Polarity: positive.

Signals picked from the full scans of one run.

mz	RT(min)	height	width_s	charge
486.299	15.58	2.5e1	18	-
574.379	15.58	2.2e1	4	-
651.655	15.58	1.4e1	5	-
117.965	15.58	1.4e1	6	-
186.987	15.58	3.6e1	4	-
638.668	15.58	2.8e1	2	-
138.983	15.58	2.7e1	17	-
600.553	15.58	2.1e1	5	-
468.284	15.58	1.8e1	3	-
528.568	15.58	1.4e1	7	-
662.660	15.59	3.2e1	7	-
563.543	15.59	2.7e1	15	-
644.631	15.59	2.5e1	6	-
577.549	15.59	2.0e1	3	-
670.623	15.59	1.7e1	6	-
580.582	15.60	5.1e1	15	-
538.542	15.60	4.6e1	12	-
574.537	15.60	3.0e1	4	-
136.029	15.60	1.9e1	3	-
170.096	15.60	1.6e1	11	-
631.605	15.60	1.4e1	5	-
531.277	15.60	1.2e1	3	-
566.570	15.61	5.9e1	10	-
674.653	15.61	3.4e1	10	-
284.920	15.61	3.2e1	14	-
649.642	15.61	2.5e1	4	-
1013.550	15.61	2.3e1	3	-
561.526	15.61	1.5e1	6	-
117.959	15.61	1.4e1	4	-
696.666	15.61	1.0e1	7	-
494.478	15.62	2.4e1	3	-
570.599	15.62	2.3e1	4	-
535.509	15.62	1.8e1	5	-
113.968	15.62	1.7e1	3	-
969.585	15.62	1.5e1	9	-
592.589	15.63	5.0e1	13	-
223.995	15.63	4.2e1	13	-
449.276	15.63	4.1e1	7	-
568.586	15.63	3.8e1	10	-
588.555	15.63	3.2e1	6	1
